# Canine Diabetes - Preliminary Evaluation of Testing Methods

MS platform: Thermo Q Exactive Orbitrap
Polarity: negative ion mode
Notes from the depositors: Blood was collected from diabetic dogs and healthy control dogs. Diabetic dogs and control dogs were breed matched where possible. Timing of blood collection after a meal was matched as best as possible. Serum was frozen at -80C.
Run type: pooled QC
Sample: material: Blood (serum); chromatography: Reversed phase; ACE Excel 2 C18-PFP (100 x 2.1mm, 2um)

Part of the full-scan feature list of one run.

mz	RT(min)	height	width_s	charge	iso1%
199.0433	1.90	1.1e6	4	-	-
207.0141	1.90	4.9e5	3	-	-
90.0180	1.90	3.0e5	1	-	-
173.0091	1.90	6.3e6	5	1	7
391.0324	1.90	2.3e6	4	1	16
129.0193	1.90	2.2e6	4	-	-
85.0288	1.90	1.6e6	4	1	4
147.0302	1.90	6.2e5	4	-	-
190.7420	1.90	4.1e5	2	-	-
407.0033	1.90	3.8e5	5	-	-
191.0196	1.90	7.3e8	5	1	7
197.0394	1.90	6.3e7	4	-	-
405.0282	1.90	9.7e6	5	1	14
196.0357	1.90	1.6e6	4	-	-
118.9985	1.90	9.8e5	25	-	-
619.0385	1.90	8.3e5	5	-	-
436.9659	1.90	6.2e5	5	-	-
116.0255	1.91	1.6e6	4	-	-
390.0361	1.91	6.0e5	3	-	-
426.9626	1.91	3.9e5	5	1	23
397.0513	1.91	3.6e5	3	-	-
628.9919	1.91	3.2e5	4	-	-
614.0233	1.91	3.7e5	4	-	-
92.0066	1.91	2.8e5	18	-	-
101.0239	1.91	2.4e5	4	-	-
411.0485	1.92	1.4e6	5	-	-
234.9840	1.92	7.4e5	6	-	-
219.0109	1.93	6.6e5	7	-	-
420.9938	1.94	4.2e5	4	1	15
213.0011	1.95	4.3e5	4	-	-
302.9967	1.96	1.8e6	3	1	10
259.0069	1.96	5.2e5	4	1	10
274.9718	1.96	3.9e5	4	-	-
408.9567	1.96	3.3e5	4	1	11
89.0099	2.09	2.5e5	6	-	-
146.9611	2.22	2.8e5	340	-	-
108.9963	2.23	4.4e5	4	-	-
165.0225	2.24	1.0e7	3	1	6
135.0121	2.24	2.9e6	3	1	4
152.0466	2.24	9.4e5	3	-	-
